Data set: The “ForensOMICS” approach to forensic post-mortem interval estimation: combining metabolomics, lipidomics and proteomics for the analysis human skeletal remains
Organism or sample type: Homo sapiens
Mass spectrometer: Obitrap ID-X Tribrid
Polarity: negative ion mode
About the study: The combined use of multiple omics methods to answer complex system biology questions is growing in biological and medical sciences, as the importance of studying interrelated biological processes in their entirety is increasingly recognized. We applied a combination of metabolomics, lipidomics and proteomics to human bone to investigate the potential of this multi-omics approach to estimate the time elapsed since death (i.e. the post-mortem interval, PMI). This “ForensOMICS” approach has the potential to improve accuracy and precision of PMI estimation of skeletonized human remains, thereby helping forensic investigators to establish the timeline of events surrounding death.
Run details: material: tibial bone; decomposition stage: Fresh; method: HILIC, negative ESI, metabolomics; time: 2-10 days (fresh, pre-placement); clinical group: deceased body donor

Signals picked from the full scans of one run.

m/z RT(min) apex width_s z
483.330 2.28 1.8e5 8 1
421.297 2.28 1.1e5 28 -
432.367 2.28 7.6e4 8 1
693.454 2.28 7.4e4 29 1
636.385 2.28 5.4e4 6 1
560.345 2.28 4.8e4 14 -
455.299 2.29 1.4e5 7 1
445.258 2.29 1.1e5 23 -
517.297 2.29 4.0e4 31 -
370.294 2.29 3.7e4 4 -
641.424 2.30 1.3e5 6 1
569.403 2.30 1.2e5 8 1
428.315 2.30 7.9e4 5 1
495.330 2.30 6.6e4 13 -
552.328 2.30 6.4e4 6 -
907.611 2.30 4.8e4 20 1
380.315 2.30 4.6e4 6 -
659.562 2.30 4.4e4 5 -
871.610 2.30 4.3e4 5 -
773.375 2.30 4.2e4 10 -
553.331 2.30 4.0e4 4 1
437.325 2.31 1.5e5 5 1
865.600 2.31 1.2e5 11 1
881.594 2.31 6.6e4 10 -
353.268 2.31 6.1e4 3 -
867.577 2.31 5.4e4 12 -
841.562 2.31 4.3e4 4 -
719.472 2.31 4.2e4 11 1
522.318 2.32 1.3e5 5 1
576.364 2.32 6.7e4 6 1
631.531 2.32 6.6e4 5 1
511.302 2.32 6.2e4 6 1
590.344 2.32 5.9e4 8 1
675.387 2.32 4.8e4 7 -
665.352 2.32 4.5e4 9 1
684.337 2.32 4.0e4 16 -
883.610 2.33 6.6e4 12 -
773.591 2.33 4.9e4 4 -
891.616 2.34 1.1e5 7 1
659.505 2.34 7.2e4 4 1
524.297 2.35 1.6e5 11 1
450.260 2.35 7.2e4 6 -
463.341 2.35 6.5e4 9 -
368.315 2.35 3.8e4 8 -
739.496 2.36 6.0e4 23 1
509.347 2.37 1.0e5 12 1
444.331 2.37 8.1e4 5 1
708.474 2.37 5.9e4 18 -
733.486 2.37 5.0e4 12 1
613.429 2.37 4.6e4 8 1
484.308 2.37 4.5e4 8 -
394.330 2.38 1.0e5 5 1
691.437 2.38 7.8e4 4 -
441.320 2.38 7.6e4 8 1
750.246 2.38 6.6e4 7 -
869.594 2.38 4.6e4 15 -
718.415 2.38 4.4e4 6 -
818.232 2.38 4.3e4 9 -
455.335 2.38 4.2e4 8 -
535.383 2.38 4.2e4 14 -
884.614 2.38 4.1e4 9 1
457.315 2.39 1.4e5 6 1
812.277 2.39 1.4e5 7 1
653.403 2.39 1.2e5 5 1
582.406 2.39 1.1e5 10 -
639.445 2.39 1.0e5 7 -
682.258 2.39 8.1e4 8 -
854.604 2.39 7.5e4 10 -
531.303 2.39 4.8e4 5 -
734.261 2.39 4.5e4 9 -
852.588 2.39 3.9e4 7 -
470.347 2.40 1.6e5 6 1
1103.645 2.40 1.1e5 5 1
598.287 2.40 1.0e5 6 1
738.273 2.40 8.4e4 6 -
692.446 2.40 8.2e4 5 -
841.600 2.40 7.9e4 9 1
880.264 2.40 7.8e4 8 1
624.290 2.40 4.3e4 5 -
692.278 2.40 4.2e4 5 -
425.325 2.40 4.1e4 8 -
447.062 2.41 1.8e5 6 1
592.291 2.41 1.7e5 6 1
660.279 2.41 9.5e4 7 1
557.318 2.41 8.9e4 7 -
691.395 2.41 7.6e4 6 1
1171.633 2.41 6.1e4 5 -
794.584 2.41 4.9e4 4 -
909.626 2.41 4.6e4 11 1
366.086 2.41 3.9e4 33 -
530.300 2.42 1.7e5 6 -
853.600 2.42 1.6e5 8 -
670.286 2.42 1.2e5 6 1
721.486 2.42 9.2e4 12 -
536.795 2.42 7.7e4 3 -
543.896 2.42 7.3e4 3 -
532.298 2.42 6.3e4 5 -
873.606 2.42 4.0e4 9 -
655.418 2.43 1.5e5 6 1
1061.674 2.43 1.3e5 5 1
879.616 2.43 1.1e5 7 1
767.528 2.43 7.0e4 9 -
666.274 2.43 6.6e4 7 1
625.305 2.43 6.5e4 6 -
839.584 2.43 5.6e4 14 1
741.512 2.43 5.2e4 5 1
447.090 2.43 4.5e4 4 -
693.291 2.43 3.9e4 6 -
443.347 2.44 9.2e4 6 1
361.273 2.44 6.7e4 10 -
506.323 2.44 6.6e4 6 -
806.259 2.44 6.5e4 6 1
703.321 2.44 5.9e4 8 -
1129.660 2.44 4.9e4 5 1
631.440 2.45 1.2e5 7 1
493.067 2.45 8.8e4 6 -
556.315 2.45 5.6e4 6 -
838.292 2.45 4.6e4 6 -
450.333 2.46 8.4e4 14 -
618.307 2.46 6.8e4 6 1
624.301 2.46 5.5e4 3 -
520.263 2.46 5.2e4 6 -
722.489 2.46 4.3e4 12 -
686.294 2.46 4.2e4 6 -
696.301 2.46 3.7e4 7 -
702.318 2.47 2.1e5 6 -
867.616 2.47 1.3e5 14 1
770.305 2.47 9.4e4 6 1
855.615 2.47 6.1e4 7 1
629.424 2.47 5.3e4 9 -
637.429 2.47 5.3e4 9 -
881.631 2.47 5.1e4 5 1
707.544 2.48 1.6e5 5 1
783.559 2.48 1.4e5 6 1
371.219 2.48 1.1e5 4 1
602.367 2.48 1.1e5 5 1
403.156 2.48 9.5e4 3 -
607.471 2.48 8.1e4 3 1
793.580 2.48 6.9e4 10 -
805.620 2.48 6.0e4 13 -
505.209 2.48 5.8e4 5 -
916.629 2.48 5.0e4 3 -
439.352 2.48 4.8e4 8 -
494.068 2.48 4.7e4 5 -
451.339 2.48 4.7e4 7 -
810.578 2.49 1.7e5 6 -
353.141 2.49 1.6e5 3 1
422.325 2.49 1.5e5 5 1
823.553 2.49 7.4e4 10 1
753.511 2.49 6.0e4 18 -
599.377 2.49 5.7e4 8 -
439.304 2.49 5.7e4 4 -
894.635 2.49 5.3e4 16 -
545.313 2.49 5.3e4 22 -
546.279 2.49 5.1e4 6 -
675.386 2.49 4.3e4 5 -
625.429 2.50 8.0e4 7 1
585.489 2.50 6.6e4 6 -
537.377 2.50 6.6e4 8 1
438.266 2.50 4.7e4 5 -
724.504 2.50 4.2e4 10 -
877.560 2.50 4.0e4 7 -
657.455 2.51 1.4e5 6 1
409.255 2.51 4.3e4 3 -
651.445 2.52 1.3e5 8 1
592.359 2.52 1.1e5 7 -
416.282 2.52 1.1e5 38 -
413.325 2.53 1.6e5 6 1
755.528 2.53 1.4e5 6 1
781.543 2.53 1.2e5 10 1
878.570 2.53 8.1e4 7 -
694.426 2.53 4.8e4 7 1
597.399 2.53 4.8e4 8 -
664.385 2.53 4.1e4 5 -
405.266 2.54 2.0e5 7 -
624.591 2.54 1.0e5 3 1
530.349 2.54 1.0e5 7 -
531.351 2.54 7.6e4 6 -
700.622 2.54 6.2e4 3 1
533.455 2.54 4.5e4 2 -
623.414 2.54 4.2e4 19 -
787.747 2.54 1.3e5 5 1
723.502 2.54 7.2e4 13 -
558.303 2.54 7.1e4 6 -
626.290 2.54 5.1e4 8 -
923.722 2.54 4.3e4 4 -
622.416 2.54 3.7e4 5 -
433.362 2.55 1.6e5 5 1
484.360 2.55 1.5e5 7 1
413.982 2.55 6.6e4 5 -
418.783 2.55 6.6e4 5 -
613.429 2.55 5.9e4 7 1
536.322 2.55 4.6e4 6 -
409.343 2.55 4.5e4 8 -
579.348 2.55 4.1e4 9 -
552.347 2.56 1.4e5 6 1
468.335 2.56 9.9e4 6 -
464.281 2.57 1.8e5 5 1
416.339 2.57 1.7e5 6 -
870.736 2.57 1.4e5 4 1
884.840 2.57 1.4e5 2 1
725.591 2.57 1.4e5 4 1
748.646 2.57 1.3e5 5 1
433.330 2.57 1.1e5 11 -
893.631 2.57 1.1e5 12 -
683.544 2.57 9.4e4 3 1
530.369 2.57 8.2e4 44 -
416.330 2.57 6.1e4 5 -
808.562 2.57 5.9e4 17 -
557.367 2.57 5.5e4 8 -
624.390 2.57 5.3e4 6 -
625.393 2.57 5.2e4 7 -
862.732 2.57 4.1e4 6 -
488.321 2.57 4.0e4 11 -
711.501 2.58 1.6e5 15 1
379.156 2.58 6.7e4 7 -
897.756 2.58 6.4e4 4 -
684.415 2.58 5.9e4 5 1
550.349 2.58 5.8e4 5 -
679.440 2.58 4.8e4 5 -
805.543 2.58 4.7e4 13 -
535.338 2.58 4.6e4 7 -
611.414 2.58 4.5e4 12 1
769.543 2.59 7.2e4 7 1
547.339 2.59 3.8e4 8 -
581.138 2.60 1.3e5 4 1
578.380 2.61 1.2e5 6 1
896.752 2.61 1.1e5 5 -
372.274 2.61 9.1e4 6 1
561.353 2.61 7.1e4 7 -
562.357 2.61 5.1e4 7 1
831.634 2.61 4.7e4 6 -
368.278 2.61 4.3e4 5 -
552.461 2.61 4.2e4 5 -
580.359 2.61 4.0e4 9 -
981.683 2.61 3.8e4 9 1
627.445 2.62 1.7e5 7 1
353.181 2.62 1.3e5 5 1
419.351 2.62 1.1e5 6 -
594.336 2.62 1.1e5 5 1
588.373 2.62 6.8e4 7 1
504.269 2.62 6.6e4 7 1
735.502 2.62 6.5e4 20 1
857.651 2.62 5.6e4 6 1
531.328 2.62 4.3e4 6 -
662.323 2.62 4.1e4 5 -
519.367 2.62 4.0e4 5 1
352.188 2.62 4.0e4 5 -
710.427 2.63 8.5e4 5 1
648.392 2.64 7.4e4 5 1
795.614 2.64 6.0e4 5 1
565.408 2.64 4.6e4 7 -
729.338 2.64 4.0e4 6 -
654.464 2.65 8.3e4 6 -
661.352 2.65 7.8e4 6 1
485.067 2.65 5.4e4 5 -
367.085 2.65 3.9e4 29 -
620.352 2.66 1.1e5 6 1
688.339 2.66 5.2e4 6 -
545.331 2.67 4.8e4 4 -
454.326 2.67 4.4e4 5 -
395.314 2.67 3.8e4 6 -
783.559 2.68 1.3e5 6 1
625.429 2.68 9.3e4 6 1
438.297 2.68 6.4e4 5 1
374.326 2.71 9.0e4 7 -
539.393 2.71 8.2e4 11 1
726.384 2.71 7.7e4 11 -
464.312 2.71 4.3e4 6 1
357.274 2.71 4.0e4 5 -
773.375 2.71 4.0e4 8 -
685.321 2.71 3.9e4 3 -
445.258 2.72 9.8e4 11 1
478.292 2.72 7.3e4 6 -
472.362 2.72 4.2e4 6 -
412.121 2.74 4.7e4 11 -
698.490 2.75 1.1e5 6 -
571.345 2.75 6.3e4 10 -
772.373 2.75 5.3e4 9 -
588.336 2.75 3.8e4 9 -
573.361 2.76 5.0e4 9 -
730.327 2.76 4.9e4 6 -
498.377 2.76 4.6e4 7 -
527.392 2.77 5.6e4 6 -
799.463 2.77 4.5e4 4 -
620.322 2.78 1.2e5 6 1
521.080 2.78 7.9e4 4 1
585.349 2.78 5.8e4 4 -
779.527 2.78 4.4e4 8 -
389.244 2.78 4.4e4 7 -
676.389 2.78 4.0e4 12 -
475.341 2.79 1.3e5 5 1
558.331 2.79 1.1e5 7 -
440.282 2.79 1.0e5 9 -
626.317 2.79 1.0e5 4 1
701.591 2.79 8.9e4 4 -
536.197 2.79 8.2e4 16 -
467.335 2.79 7.9e4 9 -
551.393 2.79 6.8e4 6 -
383.314 2.79 6.6e4 4 -
369.083 2.79 6.4e4 47 -
468.341 2.79 6.0e4 8 -
663.536 2.79 5.5e4 4 1
612.388 2.79 5.4e4 6 -
993.589 2.79 5.4e4 6 1
875.529 2.79 5.1e4 5 -
609.375 2.79 5.1e4 8 -
694.305 2.79 5.0e4 5 -
439.353 2.79 5.0e4 12 -
909.298 2.79 4.8e4 5 -
400.279 2.79 3.9e4 5 -
373.261 2.79 3.7e4 2 -
599.377 2.80 1.0e5 5 -
698.316 2.80 8.8e4 6 -
469.351 2.80 8.6e4 8 -
699.498 2.80 4.1e4 7 -
1091.720 2.81 2.1e5 5 1
383.289 2.81 1.5e5 4 1
688.309 2.81 1.2e5 6 1
766.303 2.81 9.5e4 5 -
692.480 2.81 9.2e4 6 -
1159.707 2.81 8.9e4 4 -
483.326 2.81 8.8e4 11 -
778.277 2.81 8.1e4 6 1
867.615 2.81 7.0e4 9 -
848.593 2.81 6.9e4 29 -
846.264 2.81 5.6e4 5 -
533.289 2.81 5.5e4 6 -
564.548 2.81 5.4e4 4 -
976.282 2.81 5.0e4 6 -
572.208 2.81 4.8e4 4 -
656.440 2.81 3.7e4 6 -
840.307 2.82 1.7e5 7 1
821.611 2.82 1.5e5 6 -
795.559 2.82 1.4e5 8 1
453.356 2.82 1.4e5 6 1
613.392 2.82 1.3e5 5 1
822.577 2.82 1.3e5 8 -
553.408 2.82 1.3e5 5 1
807.558 2.82 1.3e5 9 -
405.302 2.82 1.3e5 12 1
374.130 2.82 1.2e5 5 -
908.295 2.82 1.2e5 5 -
710.290 2.82 1.1e5 7 1
482.357 2.82 1.1e5 6 1
763.571 2.82 1.1e5 9 -
865.600 2.82 1.1e5 8 -
463.377 2.82 1.0e5 6 1
565.445 2.82 1.0e5 10 1
557.366 2.82 9.3e4 6 -
471.378 2.82 8.7e4 6 -
772.483 2.82 8.3e4 14 1
649.441 2.82 7.8e4 8 -
845.574 2.82 7.7e4 5 1
469.126 2.82 7.2e4 12 -
509.382 2.82 6.8e4 6 -
687.426 2.82 6.8e4 9 -
562.384 2.82 6.7e4 6 -
702.594 2.82 6.7e4 3 -
512.175 2.82 6.5e4 12 -
705.456 2.82 6.4e4 9 -
484.328 2.82 6.2e4 9 -
1111.001 2.82 6.0e4 6 -
834.291 2.82 5.7e4 5 -
869.593 2.82 5.7e4 9 -
661.399 2.82 5.4e4 12 -
837.569 2.82 5.4e4 4 -
583.212 2.82 5.2e4 15 -
686.426 2.82 5.2e4 10 -
411.320 2.82 5.0e4 4 -
877.600 2.82 4.8e4 9 -
807.426 2.82 4.7e4 8 -
671.430 2.82 4.7e4 11 -
861.566 2.82 4.6e4 5 -
475.155 2.82 4.5e4 12 -
819.558 2.82 4.3e4 13 -
864.586 2.82 4.3e4 13 -
880.620 2.82 4.1e4 9 -
765.476 2.82 4.1e4 7 -
890.603 2.82 3.8e4 8 -
891.574 2.82 3.7e4 3 -
564.263 2.83 1.5e5 5 1
691.476 2.83 1.1e5 8 -
826.573 2.83 1.1e5 7 -
600.374 2.83 1.0e5 12 -
681.454 2.83 9.6e4 11 -
854.603 2.83 9.4e4 9 -
805.620 2.83 9.3e4 11 1
694.495 2.83 8.9e4 10 -
353.162 2.83 8.8e4 6 -
579.410 2.83 8.6e4 5 -
828.588 2.83 8.6e4 8 -
450.296 2.83 7.6e4 5 -
423.143 2.83 4.7e4 6 -
914.253 2.83 4.2e4 5 -
531.350 2.83 4.0e4 5 -
739.533 2.84 8.6e4 13 1
741.474 2.84 6.5e4 11 -
494.150 2.84 6.5e4 15 -
708.472 2.84 6.5e4 12 -
